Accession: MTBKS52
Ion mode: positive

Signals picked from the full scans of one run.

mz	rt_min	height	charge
515.289	10.35	3.1e1	-
706.279	10.35	2.2e1	-
130.011	10.35	1.8e1	-
366.637	10.35	1.8e1	-
733.218	10.35	1.6e1	-
335.242	10.36	5.9e1	-
368.130	10.36	4.1e1	-
571.198	10.36	2.8e1	1
130.968	10.37	3.3e1	-
390.299	10.39	4.7e1	-
115.968	10.39	1.7e1	-
139.989	10.40	2.4e1	-
381.238	10.41	8.2e1	1
130.972	10.41	3.2e1	-
115.973	10.43	2.1e1	-
111.523	10.44	1.9e1	-
1032.437	10.45	3.5e1	-
110.023	10.45	2.8e1	-
130.969	10.49	3.3e1	-
139.991	10.49	2.5e1	-
521.244	10.50	4.6e1	-
452.207	10.50	3.0e1	-
516.267	10.51	2.2e1	-
492.245	10.52	6.8e1	-
540.271	10.52	2.9e1	-
412.185	10.52	2.5e1	-
143.963	10.52	1.6e1	-
115.968	10.54	1.9e1	-
366.128	10.55	3.2e1	-
367.126	10.57	8.4e1	-
286.109	10.58	2.1e1	-
426.241	10.60	2.1e1	-
499.279	10.60	1.5e1	-
1370.622	10.60	4.5e1	1
569.206	10.60	3.6e1	-
673.246	10.61	7.1e1	-
336.251	10.61	5.5e1	-
633.221	10.61	5.2e1	-
1042.430	10.61	4.9e1	-
1370.658	10.61	4.7e1	-
678.315	10.61	3.8e1	-
723.383	10.61	2.8e1	-
368.630	10.61	2.5e1	-
677.325	10.62	7.7e1	1
722.370	10.62	7.6e1	-
702.283	10.62	7.6e1	-
243.204	10.62	7.0e1	-
1044.431	10.62	6.5e1	1
1377.589	10.62	6.3e1	-
715.280	10.62	5.5e1	-
1042.919	10.62	5.1e1	2
593.196	10.62	4.4e1	-
1044.929	10.62	4.1e1	-
1406.529	10.62	3.8e1	1
571.203	10.62	3.7e1	-
577.232	10.62	3.0e1	-
569.187	10.62	3.0e1	-
309.198	10.62	2.9e1	-
733.238	10.63	6.2e1	-
1353.624	10.63	5.4e1	1
366.126	10.63	4.6e1	2
593.206	10.63	4.6e1	-
726.245	10.63	1.8e1	-
675.262	10.63	1.5e1	-
367.628	10.64	4.5e1	-
469.101	10.64	1.6e1	-
139.992	10.65	2.2e1	-
154.990	10.65	1.7e1	-
468.278	10.67	6.0e1	-
186.964	10.67	3.1e1	-
412.186	10.68	3.5e1	-
410.176	10.70	1.8e1	-
458.241	10.71	5.3e1	-
498.224	10.71	5.0e1	-
993.514	10.71	3.1e1	-
532.172	10.71	1.7e1	-
130.971	10.71	2.6e1	-
110.021	10.71	2.2e1	-
370.146	10.71	1.6e1	-
275.194	10.72	2.6e1	-
541.272	10.75	5.3e1	-
617.196	10.75	5.0e1	-
545.238	10.75	4.1e1	-
130.968	10.75	2.8e1	-
574.197	10.75	2.5e1	-
286.106	10.75	1.9e1	-
412.189	10.76	5.9e1	-
546.744	10.76	2.5e1	-
1036.550	10.76	2.2e1	-
184.986	10.82	2.3e1	-
130.011	10.83	1.9e1	-
158.962	10.84	7.1e1	-
158.003	10.84	3.0e1	-
139.990	10.85	3.1e1	-
111.990	10.85	1.5e1	-
115.969	10.87	2.2e1	-
186.959	10.88	3.7e1	-
140.994	10.89	1.9e1	-
130.971	10.92	2.6e1	-
115.972	10.93	2.2e1	-
128.954	10.93	3.6e1	-
158.963	10.94	6.1e1	-
1016.437	10.96	2.0e1	-
154.991	10.98	1.7e1	-
317.204	10.98	1.5e1	-
494.293	10.99	2.5e1	-
130.012	10.99	1.5e1	-
595.247	11.00	7.0e1	1
578.232	11.00	5.9e1	1
113.970	11.00	4.2e1	-
617.231	11.00	4.2e1	-
351.123	11.00	3.0e1	-
112.521	11.00	1.6e1	-
353.122	11.01	1.5e1	-
158.006	11.04	3.0e1	-
115.967	11.04	1.9e1	-
141.963	11.04	4.5e1	-
111.986	11.04	1.6e1	-
430.867	11.05	3.6e1	-
100.513	11.05	2.7e1	-
186.961	11.06	3.5e1	-
278.208	11.08	3.4e1	-
701.318	11.10	2.8e1	-
139.990	11.11	3.5e1	-
158.001	11.11	2.5e1	-
143.963	11.12	2.4e1	-
558.127	11.14	4.0e1	-
1010.418	11.14	1.7e1	-
558.134	11.15	4.4e1	-
112.020	11.15	7.5e1	-
982.460	11.16	3.3e1	-
110.023	11.20	3.0e1	-
130.014	11.20	1.5e1	-
130.969	11.21	2.3e1	-
158.006	11.21	2.3e1	-
115.970	11.23	2.7e1	-
111.523	11.24	2.5e1	-
140.994	11.25	1.6e1	-
184.984	11.26	2.6e1	-
1018.707	11.26	1.6e1	-
155.000	11.26	1.6e1	-
1014.987	11.26	2.0e1	-
1352.956	11.27	1.9e1	-
619.227	11.28	3.0e1	-
1352.285	11.28	2.7e1	1
1014.961	11.28	2.0e1	2
452.217	11.29	7.6e1	-
130.971	11.29	1.9e1	-
617.173	11.29	1.6e1	-
412.190	11.30	5.2e1	-
240.089	11.30	3.7e1	-
635.157	11.31	8.8e1	1
633.154	11.31	7.4e1	1
596.273	11.31	3.8e1	-
561.232	11.31	7.3e1	-
633.162	11.31	6.7e1	1
112.524	11.31	1.6e1	-
523.258	11.32	7.0e1	-
601.220	11.32	6.4e1	-
632.147	11.32	4.9e1	-
143.966	11.32	2.0e1	-
182.978	11.32	1.5e1	-
140.995	11.34	2.0e1	-
112.019	11.35	6.7e1	-
113.969	11.35	4.1e1	-
115.967	11.35	1.7e1	-
354.258	11.37	7.8e1	-
110.023	11.37	2.5e1	-
141.989	11.37	1.6e1	-
261.214	11.37	8.3e1	-
568.193	11.37	3.5e1	-
571.204	11.37	2.6e1	-
515.285	11.37	2.5e1	-
544.223	11.37	2.2e1	-
141.963	11.38	3.7e1	-
130.970	11.38	1.7e1	-
498.291	11.39	4.2e1	1
553.256	11.39	2.5e1	-
560.343	11.40	9.0e1	-
263.232	11.40	3.7e1	-
547.327	11.40	3.3e1	-
696.367	11.41	5.0e1	-
355.266	11.41	4.4e1	-
263.227	11.41	3.9e1	-
532.178	11.43	2.3e1	-
443.157	11.43	2.3e1	-
534.177	11.44	3.5e1	-
563.141	11.45	3.7e1	-
182.970	11.45	1.9e1	-
302.963	11.45	1.6e1	-
467.101	11.46	4.3e1	-
1031.407	11.46	3.9e1	-
1066.338	11.46	3.3e1	-
217.191	11.46	2.4e1	-
229.041	11.47	8.0e1	-
528.201	11.47	6.6e1	-
561.141	11.47	6.3e1	-
1031.391	11.47	5.4e1	1
1063.348	11.47	4.7e1	-
1064.337	11.47	4.4e1	-
1047.459	11.47	2.8e1	-
1065.350	11.48	6.9e1	1
559.135	11.48	6.2e1	-
992.433	11.48	3.7e1	1
370.139	11.48	2.8e1	-
1542.590	11.48	2.6e1	-
577.164	11.48	2.2e1	-
1034.395	11.48	2.1e1	-
529.210	11.48	8.3e1	-
275.194	11.48	4.1e1	-
155.009	11.48	3.4e1	-
1006.441	11.48	3.1e1	-
1005.455	11.48	2.0e1	-
158.001	11.48	2.0e1	-
1488.643	11.48	1.8e1	-
500.241	11.49	7.3e1	1
490.233	11.49	3.1e1	-
217.187	11.49	1.9e1	-
539.726	11.49	1.7e1	-
1038.389	11.50	4.7e1	-
413.185	11.50	3.0e1	-
1035.362	11.50	2.8e1	-
410.171	11.51	4.3e1	-
992.504	11.52	5.1e1	-
1049.497	11.53	1.6e1	-
540.229	11.53	3.4e1	-
100.511	11.53	2.3e1	-
619.204	11.54	5.6e1	-
287.621	11.54	4.9e1	-
1092.503	11.54	2.1e1	-
1124.454	11.54	1.7e1	-
1055.489	11.54	1.6e1	-
546.758	11.55	8.6e1	-
287.617	11.55	6.3e1	-
522.857	11.55	5.5e1	-
808.395	11.55	3.7e1	-
1122.497	11.55	3.5e1	-
104.111	11.55	1.6e1	-
545.749	11.56	7.0e1	-
288.618	11.56	6.3e1	-
262.215	11.56	4.7e1	-
575.205	11.56	2.0e1	-
1098.526	11.56	1.9e1	-
337.154	11.56	1.8e1	-
581.236	11.57	5.3e1	-
1087.477	11.57	2.6e1	-
130.973	11.57	1.5e1	-
803.383	11.58	1.9e1	-
596.267	11.59	5.9e1	-
601.214	11.59	5.5e1	-
637.159	11.59	4.4e1	-
568.193	11.59	8.3e1	-
561.236	11.59	7.4e1	-
633.146	11.59	6.3e1	-
1151.425	11.59	3.7e1	-
573.206	11.59	3.0e1	-
1115.477	11.59	2.2e1	-
405.233	11.60	2.7e1	-
1146.406	11.60	2.5e1	-
553.244	11.61	4.3e1	-
110.023	11.61	2.4e1	-
471.191	11.62	6.5e1	-
802.886	11.62	2.0e1	-
511.221	11.63	9.0e1	1
542.743	11.63	7.5e1	-
1082.445	11.63	7.1e1	1
279.227	11.63	4.1e1	-
1085.462	11.63	3.9e1	-
1147.411	11.63	3.7e1	1
407.163	11.63	3.2e1	-
1047.588	11.63	3.0e1	-
469.208	11.63	2.4e1	-
182.964	11.63	1.7e1	-
471.199	11.64	7.1e1	-
799.366	11.64	5.7e1	2
311.014	11.64	4.3e1	-
286.110	11.64	3.9e1	-
1058.506	11.64	3.6e1	-
287.109	11.64	1.8e1	-
492.264	11.64	3.3e1	-
1133.477	11.64	1.5e1	-
143.964	11.68	2.2e1	-
113.018	11.68	1.6e1	-
128.955	11.69	2.5e1	-
143.960	11.69	2.4e1	-
619.246	11.70	4.8e1	-
597.264	11.70	8.4e1	-
598.281	11.71	2.8e1	-
140.994	11.71	1.8e1	-
620.238	11.71	1.7e1	-
113.023	11.71	1.7e1	-
338.263	11.72	4.9e1	-
158.962	11.73	5.4e1	-
139.991	11.74	4.6e1	-
478.260	11.74	3.5e1	-
332.318	11.75	2.4e1	-
154.981	11.76	1.8e1	-
508.302	11.77	2.5e1	-
143.963	11.77	2.4e1	-
128.952	11.77	1.7e1	-
113.968	11.78	3.7e1	-
112.521	11.78	2.2e1	-
478.267	11.79	3.4e1	-
110.022	11.79	3.0e1	-
504.238	11.79	2.9e1	-
113.021	11.79	1.5e1	-
111.523	11.80	2.8e1	-
1103.450	11.81	2.7e1	2
679.369	11.81	4.6e1	-
1102.700	11.81	2.2e1	1
1103.217	11.81	1.7e1	2
455.261	11.84	4.3e1	-
158.001	11.84	2.6e1	-
313.260	11.84	2.3e1	-
154.989	11.85	1.5e1	-
679.358	11.86	3.3e1	1
465.228	11.86	2.3e1	-
463.175	11.87	1.6e1	-
117.963	11.88	1.5e1	-
182.970	11.89	3.5e1	-
560.143	11.90	3.6e1	-
113.016	11.90	1.8e1	-
336.243	11.91	8.4e1	-
563.150	11.91	3.4e1	-
561.155	11.91	2.5e1	-
271.039	11.91	2.2e1	-
415.204	11.92	3.8e1	-
261.211	11.92	3.4e1	-
473.107	11.92	1.5e1	-
433.211	11.92	6.2e1	-
115.968	11.94	2.5e1	-
507.370	11.94	2.2e1	-
243.881	11.96	1.5e1	-
455.183	11.97	2.0e1	-
507.381	11.97	2.4e1	-
140.996	12.00	2.4e1	-
679.357	12.01	4.8e1	-
184.984	12.01	3.2e1	-
331.267	12.04	2.7e1	-
356.146	12.04	1.5e1	-
298.336	12.06	4.9e1	1
139.988	12.07	4.5e1	-
401.266	12.08	6.0e1	-
357.247	12.08	5.5e1	-
158.004	12.08	2.3e1	-
598.264	12.10	3.0e1	-
101.073	12.10	1.6e1	-
113.968	12.12	3.7e1	-
112.522	12.14	1.8e1	-
907.496	12.14	1.6e1	-
949.533	12.15	1.8e1	-
437.256	12.15	1.7e1	-
561.234	12.16	2.5e1	-
277.174	12.17	8.7e1	1
128.957	12.17	1.8e1	-
143.962	12.18	3.4e1	-
650.177	12.18	2.4e1	-
276.616	12.18	1.9e1	-
619.240	12.19	6.9e1	-
598.255	12.19	5.3e1	-
337.253	12.19	4.5e1	-
298.133	12.19	1.7e1	-
595.222	12.19	2.9e1	-
600.213	12.19	1.5e1	-
618.200	12.19	1.5e1	-
297.133	12.20	3.9e1	-
275.617	12.20	2.2e1	-
480.275	12.21	4.5e1	-
296.126	12.21	3.0e1	-
433.207	12.26	7.2e1	1
415.202	12.26	6.7e1	1
335.244	12.26	6.5e1	-
295.213	12.26	3.2e1	-
158.004	12.26	2.1e1	-
141.983	12.27	2.6e1	-
101.072	12.27	1.5e1	-
335.249	12.28	5.2e1	-
433.216	12.29	6.5e1	-
455.195	12.30	2.7e1	-
140.997	12.33	2.9e1	-
139.989	12.34	6.2e1	-
165.984	12.34	1.5e1	-
143.960	12.36	2.7e1	-
112.520	12.37	2.2e1	-
130.011	12.37	1.6e1	-
335.238	12.39	5.2e1	-
141.990	12.39	1.7e1	-
703.332	12.40	2.3e1	-
140.997	12.41	3.1e1	-
145.953	12.43	1.6e1	-
143.962	12.44	3.6e1	-
115.969	12.44	2.8e1	-
110.022	12.46	3.5e1	-
184.982	12.46	3.5e1	-
112.524	12.46	2.1e1	-
141.986	12.47	2.3e1	-
679.377	12.48	1.6e1	-
415.201	12.49	3.0e1	-
141.957	12.51	2.5e1	-
355.266	12.52	3.6e1	-
